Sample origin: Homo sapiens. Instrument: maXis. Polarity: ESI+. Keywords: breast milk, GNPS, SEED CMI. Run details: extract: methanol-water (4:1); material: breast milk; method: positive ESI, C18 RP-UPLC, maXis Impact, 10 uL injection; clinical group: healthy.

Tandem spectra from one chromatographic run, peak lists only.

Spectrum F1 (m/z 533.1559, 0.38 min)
182.0325 18
191.0378 36
200.0425 25
263.0602 18
272.0639 38
279.0365 10
281.0721 16
321.0498 14
353.0912 41
362.0960 100

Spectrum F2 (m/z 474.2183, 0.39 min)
86.0969 35
127.0393 5
132.0771 3
132.1015 100
133.1044 10
145.0490 6
163.0593 8

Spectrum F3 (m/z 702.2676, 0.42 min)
145.0489 21
163.0600 53
272.0656 7
281.0696 8
325.1117 23
343.1235 8
353.0916 15
362.0958 100
363.1003 7
365.1047 18

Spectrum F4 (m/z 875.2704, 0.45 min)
353.0905 5
362.0963 100
363.0970 7
533.1533 13
533.6567 4

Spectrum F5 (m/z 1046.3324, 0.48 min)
325.1124 8
343.1229 8
362.0974 100
363.1002 11
365.1053 26
533.1525 40
533.6570 17
534.1578 7

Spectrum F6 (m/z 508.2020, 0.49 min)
103.0566 5
120.0803 100
121.0834 10
131.0487 3
149.0590 4
166.0853 59
167.0896 5
365.1060 7

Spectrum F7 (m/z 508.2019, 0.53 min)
103.0520 3
120.0802 100
120.1116 3
121.0817 11
149.0588 4
163.0578 5
166.0855 69
167.0916 11
261.0280 4
365.1041 22

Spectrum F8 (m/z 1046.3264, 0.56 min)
163.0607 13
325.1110 10
343.1233 6
360.1492 4
362.0966 100
363.0981 12
365.1050 22
533.1553 41
533.6576 12
534.1631 5

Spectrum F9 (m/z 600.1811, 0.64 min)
261.0224 16
276.0764 33
277.0817 10
321.0460 11
350.0858 7
362.1047 8
365.0995 7
480.1368 100
481.1437 18
600.1786 14

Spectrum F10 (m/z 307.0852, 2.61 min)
108.0442 26
120.0440 47
122.0726 23
123.0791 47
124.0868 100
136.0386 24
184.0070 31
204.0440 50
241.1082 88
307.0838 62

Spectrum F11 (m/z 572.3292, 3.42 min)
110.0713 44
183.1476 100
211.1445 57
252.1089 27
282.1844 36
334.1891 26
365.2053 43
365.7134 19
448.2246 19
519.2632 26

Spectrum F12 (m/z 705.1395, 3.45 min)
183.1496 9
217.0850 10
229.1534 100
230.1587 18
480.2101 8
498.7247 7
643.9960 8
647.3122 8
683.8451 8
684.3339 11

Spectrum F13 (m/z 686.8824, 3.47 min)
119.0802 73
183.1481 98
195.0760 65
211.1443 49
230.1129 100
252.1073 44
282.1799 58
308.1853 40
365.2060 87
572.3267 49

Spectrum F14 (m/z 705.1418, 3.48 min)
136.0756 10
157.1078 9
183.1481 21
227.0978 9
229.1555 100
230.1559 10
270.1839 9
314.1366 14
644.0111 19
692.3799 9

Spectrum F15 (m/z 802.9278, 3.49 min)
198.1212 15
226.1173 57
227.1163 13
230.1119 12
231.1032 12
248.1268 16
327.1629 16
345.1760 100
346.1777 15
436.2509 11

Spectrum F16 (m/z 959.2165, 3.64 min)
183.1509 19
189.1203 8
211.1439 28
286.1759 100
287.1774 15
302.1699 4
385.2561 5
858.4055 6
858.8982 9
859.1434 4

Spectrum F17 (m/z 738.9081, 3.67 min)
183.1484 47
211.1444 92
226.1182 85
244.1655 100
310.2090 39
340.1855 29
584.3132 33
584.8050 39
699.3405 24
738.9075 97

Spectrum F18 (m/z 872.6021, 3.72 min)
129.1017 15
157.1318 49
183.1481 30
204.0837 21
211.1424 23
244.0941 19
286.1765 100
287.1770 18
366.1404 17
428.2155 13

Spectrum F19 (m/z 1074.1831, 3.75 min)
183.1470 19
211.1420 17
212.1484 9
284.1589 4
286.1754 100
287.1790 15
885.8774 4
887.3898 4
979.8032 4
980.4658 5

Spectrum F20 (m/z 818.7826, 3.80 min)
136.0763 37
169.1331 44
171.1488 34
199.1447 100
226.1159 63
226.1562 28
283.1299 22
312.2301 26
714.7146 28
753.0742 30

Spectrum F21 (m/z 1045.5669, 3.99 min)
243.1094 48
280.1642 39
372.1513 100
426.2334 46
485.2365 46
572.3304 36
598.3190 41
782.9096 50
785.4423 50
862.4792 45

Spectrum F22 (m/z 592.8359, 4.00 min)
120.0818 42
129.1020 32
185.0916 29
217.1349 36
226.1173 100
244.1644 60
245.1277 28
444.2365 40
507.2251 34
582.3607 37

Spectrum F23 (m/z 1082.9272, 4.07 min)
101.0708 73
230.1139 81
258.1100 87
426.2293 74
485.2364 100
598.3231 82
784.9456 96
785.4367 82
839.9515 92
863.4744 81

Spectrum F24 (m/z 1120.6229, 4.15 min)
199.1811 100
426.2357 86
572.3386 75
711.4158 81
784.9434 69
785.4445 100
814.4620 80
862.4716 76
895.9901 88
1120.6135 73

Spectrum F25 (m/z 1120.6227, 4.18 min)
197.1280 100
199.1811 92
227.1764 66
243.1091 67
426.2345 76
485.2347 84
598.3195 85
784.9407 69
862.4804 100
1120.6266 79

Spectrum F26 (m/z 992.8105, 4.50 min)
136.0754 59
169.1337 71
197.1278 81
280.1645 95
426.2339 100
572.3256 68
572.8252 50
603.3498 58
721.4565 58
862.4714 88

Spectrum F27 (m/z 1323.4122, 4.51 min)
197.1268 22
325.1910 18
396.2223 11
415.2528 15
424.2567 19
495.2886 18
509.3114 13
721.4631 18
1212.1552 11
1323.4104 100

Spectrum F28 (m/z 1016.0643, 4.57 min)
143.1171 40
169.1335 89
183.1490 64
197.1278 42
205.1146 44
282.1839 41
325.1863 90
396.2232 100
509.3106 76
862.4769 50

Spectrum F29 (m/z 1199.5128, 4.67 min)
197.1276 34
226.1174 36
323.1699 62
354.1776 51
426.2356 59
572.3304 50
784.9448 53
862.4764 48
1143.6586 100
1144.6525 76

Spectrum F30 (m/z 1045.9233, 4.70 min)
185.1265 36
197.1294 35
211.1432 42
226.1185 100
282.1820 33
323.1707 32
354.1763 84
426.2372 34
453.2455 40
889.5201 35

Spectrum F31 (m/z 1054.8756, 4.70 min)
116.0696 27
183.1480 48
185.1276 38
211.1443 51
226.1195 100
226.1559 30
227.1016 25
282.1808 30
410.2367 27
525.3012 29

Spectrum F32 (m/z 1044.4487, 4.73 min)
169.1326 60
183.1479 61
197.1291 39
211.1429 47
226.1177 100
282.1787 39
323.1714 45
354.1780 96
453.2433 50
890.0253 39

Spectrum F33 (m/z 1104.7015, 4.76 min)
183.1489 45
211.1434 35
226.1166 100
318.1472 31
367.2306 33
410.2412 38
473.2411 45
566.3270 30
1071.5566 33
1072.0602 55

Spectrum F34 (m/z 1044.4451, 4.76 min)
183.1460 32
205.1168 37
211.1460 51
226.1182 100
228.1347 46
233.1256 32
282.1865 32
323.1711 39
354.1763 85
453.2448 47

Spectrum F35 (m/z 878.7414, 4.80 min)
155.1166 61
183.1480 70
197.1261 56
203.1215 100
211.1433 83
226.1187 63
231.1179 43
245.1267 42
507.2267 45
836.5228 35

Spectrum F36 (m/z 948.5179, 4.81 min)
183.1478 23
211.1415 48
226.1193 23
268.1307 100
286.1393 81
326.2086 33
381.2141 43
399.2230 29
507.2262 31
948.5225 34

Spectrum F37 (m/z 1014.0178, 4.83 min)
183.1490 38
197.1274 21
198.1264 23
211.1454 26
226.1182 100
323.1707 32
354.1761 36
436.2542 31
511.2873 25
624.3710 23

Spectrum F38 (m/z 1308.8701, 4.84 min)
183.1473 41
211.1445 41
226.1175 100
309.1541 36
354.1746 34
355.2357 31
511.2908 68
624.3682 42
697.3687 33
1143.6511 39

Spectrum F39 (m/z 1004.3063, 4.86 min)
115.0882 31
183.1488 28
198.1216 30
211.1444 27
226.1167 100
345.1744 93
409.2673 18
436.2485 23
598.3070 22
780.4213 20

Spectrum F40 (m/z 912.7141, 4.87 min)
183.1494 41
211.1430 47
226.1170 100
226.1546 28
323.1757 32
327.1647 26
339.2084 25
354.1756 57
436.2509 35
598.3019 27

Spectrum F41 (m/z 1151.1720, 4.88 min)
183.1467 57
198.1243 31
211.1426 57
226.1185 100
268.1640 41
410.2409 44
566.3271 30
584.3057 44
776.4674 29
889.5512 33

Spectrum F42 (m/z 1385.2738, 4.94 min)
183.1479 15
226.1170 74
345.1766 100
346.1815 21
436.2567 25
555.3109 25
697.3632 14
780.4249 26
781.4314 16
1385.2775 24

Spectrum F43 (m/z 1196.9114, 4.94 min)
183.1507 17
198.1228 30
204.0864 19
211.1418 31
226.1175 71
345.1762 100
436.2532 52
437.2534 18
438.2417 17
780.4218 30

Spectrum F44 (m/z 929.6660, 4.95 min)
110.0730 21
169.1325 17
183.1483 50
198.1240 20
211.1435 39
226.1178 100
226.1512 18
323.1739 22
345.1759 23
436.2517 17

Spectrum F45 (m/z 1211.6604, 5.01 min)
183.1490 45
198.1233 21
211.1439 46
226.1164 100
268.1653 29
323.1706 23
410.2398 22
436.2517 29
511.2847 21
624.3658 21

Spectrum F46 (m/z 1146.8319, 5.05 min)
183.1486 46
198.1220 31
211.1431 41
226.1183 100
268.1657 25
323.1709 29
410.2374 22
436.2525 49
473.2363 23
624.3701 26

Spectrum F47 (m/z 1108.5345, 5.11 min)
183.1491 55
211.1443 38
226.1186 100
226.1546 25
323.1722 33
354.1766 23
436.2517 32
624.3687 25
640.4039 27
697.3652 22

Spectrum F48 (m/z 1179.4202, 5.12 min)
183.1472 27
197.1299 13
198.1237 16
211.1426 18
226.1195 100
323.1695 21
341.1797 48
436.2534 22
511.2874 16
624.3717 14

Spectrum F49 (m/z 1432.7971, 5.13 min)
110.0685 20
215.1388 53
226.1195 100
323.1713 19
327.1682 28
436.2507 54
437.2541 26
507.2268 24
511.2893 22
624.3759 33

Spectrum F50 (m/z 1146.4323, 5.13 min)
183.1479 48
203.1200 42
211.1420 50
226.1186 100
323.1723 28
436.2548 49
511.2894 35
598.3027 29
624.3698 32
1143.6554 32

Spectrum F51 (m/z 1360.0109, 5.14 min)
110.0730 15
183.1507 23
211.1456 17
226.1182 100
410.2352 20
411.2480 15
436.2526 33
437.2563 16
511.2900 22
946.5377 15

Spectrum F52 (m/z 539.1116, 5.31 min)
144.9864 5
414.0668 4
420.0758 3
452.0989 5
454.0911 3
466.1250 4
480.0929 12
482.0854 6
537.0886 5
539.1096 100

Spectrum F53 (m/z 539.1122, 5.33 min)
184.0818 12
264.0582 9
267.1419 8
303.8169 9
395.3503 8
415.9373 8
450.0855 11
480.0974 9
537.0911 14
539.1087 100

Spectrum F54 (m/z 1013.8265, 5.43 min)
110.0723 17
183.1489 48
198.1250 17
211.1430 51
226.1174 100
323.1714 30
327.1709 24
410.2453 17
436.2566 20
511.2852 29

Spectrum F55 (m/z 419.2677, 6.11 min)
211.1003 12
229.1103 17
247.1210 57
248.1247 5
265.1323 100
266.1365 9
283.1425 11
419.2661 3

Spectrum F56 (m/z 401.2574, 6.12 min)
211.0984 12
229.1098 14
230.1125 4
247.1211 58
248.1241 6
249.1559 5
265.1323 100
266.1351 13
283.1423 15

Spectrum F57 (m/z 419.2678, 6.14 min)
211.0993 14
229.1101 22
247.1212 67
248.1251 9
265.1320 100
266.1346 9
283.1424 12
419.2696 4

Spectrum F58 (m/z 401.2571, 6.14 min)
211.0984 9
212.1025 4
229.1113 10
247.1203 44
248.1252 6
249.1519 4
265.1306 100
266.1368 7
283.1428 10

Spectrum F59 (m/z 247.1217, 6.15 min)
95.0806 9
118.9178 9
159.0305 10
171.0652 11
175.0748 9
191.0542 9
206.9462 9
211.0968 34
229.1054 16
247.1237 100

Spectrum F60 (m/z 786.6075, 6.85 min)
86.0954 4
184.0728 100
267.2705 4
337.2739 5
538.4671 4
557.4589 4
603.5349 13
604.5394 10
698.1650 4
734.5613 4

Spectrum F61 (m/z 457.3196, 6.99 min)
239.1322 13
257.1430 22
258.1453 3
275.1525 100
276.1561 10
277.1858 6
293.1642 40
294.1682 6
311.1719 5

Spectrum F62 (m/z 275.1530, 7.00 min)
99.0090 2
116.9834 2
223.1459 2
233.0737 2
239.1339 16
241.1320 2
257.1404 30
258.1454 4
273.1488 4
275.1522 100

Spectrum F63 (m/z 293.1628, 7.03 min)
219.1881 4
239.1329 19
257.1400 34
258.1546 3
275.1520 100
276.1562 21
277.1795 6
293.1615 50

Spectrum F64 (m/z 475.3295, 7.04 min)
239.1310 12
257.1403 30
275.1534 100
276.1559 9
277.1572 3
293.1653 26
311.1711 5
439.3096 3
457.3136 3

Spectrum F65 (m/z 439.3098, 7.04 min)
239.1290 15
257.1429 37
258.1403 7
275.1518 100
276.1613 10
293.1649 35
294.1639 5
295.1645 3
311.1733 6
437.1929 3

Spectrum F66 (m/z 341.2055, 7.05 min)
142.9996 10
148.9600 12
149.0122 11
239.1307 17
257.1440 16
275.1526 100
276.1545 18
293.1632 36
294.1686 22
341.2086 31

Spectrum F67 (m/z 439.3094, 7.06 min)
140.0653 4
180.0123 3
239.1336 11
257.1429 27
275.1524 100
276.1572 14
293.1639 54
294.1644 8
311.1714 7

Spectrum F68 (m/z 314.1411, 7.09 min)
149.0604 13
165.0409 9
239.1340 31
257.1404 15
271.0988 12
275.1552 100
276.1554 19
291.1226 9
293.1669 31
294.1650 15

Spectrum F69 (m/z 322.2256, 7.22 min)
131.0013 41
149.0115 36
167.0213 32
185.0355 11
223.0484 27
267.1611 32
285.1741 28
285.2436 14
303.1832 100
304.1873 26

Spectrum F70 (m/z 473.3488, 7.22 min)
149.0116 30
167.0245 29
217.1252 48
223.0497 77
267.1630 33
285.1740 45
303.1840 100
322.2258 54
359.2102 66
377.2189 53

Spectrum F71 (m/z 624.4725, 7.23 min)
217.1265 14
223.0488 7
303.1852 6
322.2264 28
322.7271 10
325.2346 100
326.2392 7
359.2098 6
540.0056 7
622.0279 65

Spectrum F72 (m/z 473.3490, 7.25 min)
112.0289 22
149.0134 39
167.0255 27
217.1275 43
223.0480 100
267.1648 29
285.1726 43
303.1839 100
359.2094 55
377.2211 53

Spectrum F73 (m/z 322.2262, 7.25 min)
149.0128 18
167.0244 20
171.0138 9
223.0472 19
267.1617 18
285.1736 18
285.2429 11
286.1749 16
303.1824 100
304.1963 8

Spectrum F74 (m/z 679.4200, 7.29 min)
267.1613 15
285.1736 22
303.1818 100
304.1892 13
321.1934 13
341.1976 11
359.2081 38
375.2472 29
376.2431 15
569.4092 15

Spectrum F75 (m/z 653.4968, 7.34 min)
303.1875 11
315.1657 9
323.2550 6
325.2326 100
326.2353 15
348.2481 6
351.2499 92
352.2508 18
353.2662 6
477.1546 7

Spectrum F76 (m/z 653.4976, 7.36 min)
303.1846 10
315.1601 18
316.1599 12
325.2332 100
326.2347 15
348.2076 6
351.2518 65
352.2519 14
425.1490 8
485.2688 7

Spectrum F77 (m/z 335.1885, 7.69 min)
140.9850 17
146.9943 16
153.9918 14
170.9958 13
174.9882 17
185.0105 20
189.0044 14
317.1812 84
319.1837 12
335.1899 100

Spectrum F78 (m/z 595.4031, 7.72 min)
317.1780 84
318.1824 14
335.1895 100
336.1933 23

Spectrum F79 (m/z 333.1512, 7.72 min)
142.9963 19
149.0600 38
166.9999 21
170.9978 23
174.9910 28
175.0192 16
189.0061 36
229.0639 18
317.1782 100
318.1747 21

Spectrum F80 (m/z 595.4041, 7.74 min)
317.1794 89
318.1817 17
319.1825 3
335.1892 100
336.1909 23
353.2067 3

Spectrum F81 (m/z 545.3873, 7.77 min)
317.1775 76
318.1849 15
335.1896 100
336.1930 15
337.1883 4
421.2398 3

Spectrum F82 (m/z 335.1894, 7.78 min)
128.9846 17
130.9989 17
146.9934 24
157.0135 20
185.0084 30
189.0035 24
317.1806 100
318.1825 32
333.1449 25
335.1907 93

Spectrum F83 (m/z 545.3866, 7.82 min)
189.0130 3
269.0827 3
317.1795 87
318.1805 12
335.1886 100
335.2501 4
336.1972 16
337.1941 5

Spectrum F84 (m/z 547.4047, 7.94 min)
207.0694 6
293.1761 8
311.1892 100
329.2007 40
329.2447 6
330.2004 13
331.2286 7
427.2798 5
539.9904 5
545.4095 15

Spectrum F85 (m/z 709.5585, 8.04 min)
343.1925 7
353.2669 100
354.2718 17
355.2735 4
361.2081 6
362.2099 5
379.2833 79
380.2854 16
381.2923 3

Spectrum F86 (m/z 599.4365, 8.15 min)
319.1941 26
337.2042 100
338.2075 17
355.2146 15
356.2198 4

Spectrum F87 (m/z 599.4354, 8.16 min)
319.1948 21
320.2003 5
337.2053 100
338.2087 24
355.2152 21
356.2192 5

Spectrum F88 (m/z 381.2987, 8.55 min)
130.9999 39
142.9994 32
157.0166 28
170.9970 79
174.9910 88
181.0501 27
185.0102 68
189.0069 100
199.0270 38
203.0211 71

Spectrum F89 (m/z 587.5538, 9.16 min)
139.0760 6
145.1036 6
184.0798 6
195.9345 6
299.1531 6
357.1920 5
402.7233 5
409.1674 5
450.2746 6
587.5510 100

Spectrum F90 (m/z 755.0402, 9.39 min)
97.1010 9
184.0732 100
313.1986 8
331.2063 11
367.3192 12
389.2430 11
389.2711 8
505.3470 11
621.4243 13
737.5117 8

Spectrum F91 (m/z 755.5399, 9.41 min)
117.0922 6
124.9982 4
175.1326 11
184.0734 100
233.1781 4
331.2101 7
447.2975 8
563.3724 5
621.4323 8
737.5063 5

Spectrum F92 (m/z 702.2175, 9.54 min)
223.0641 58
225.0422 20
285.0128 34
299.0611 39
355.0718 100
356.0728 25
359.0269 55
360.0326 15
371.1057 24
429.0905 18

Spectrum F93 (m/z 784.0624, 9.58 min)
117.0905 5
175.1330 4
184.0734 100
185.0753 6
389.2529 4
447.2936 4
505.3368 3
601.5148 6
603.5370 8

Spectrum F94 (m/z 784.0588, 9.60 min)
175.1317 4
184.0742 100
389.2507 5
447.2902 4
505.3409 3
601.5324 4
602.5311 3
603.5297 3
621.4149 4

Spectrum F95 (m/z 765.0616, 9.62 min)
118.0944 8
162.9782 6
175.1319 12
184.0731 100
184.1344 7
185.0742 12
233.1711 11
365.1267 6
367.2859 6
570.5981 7

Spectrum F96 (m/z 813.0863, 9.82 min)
117.0936 16
175.1321 18
184.0728 100
389.2532 16
447.2930 23
503.3262 18
505.3383 28
563.3982 18
679.4550 28
737.5175 28
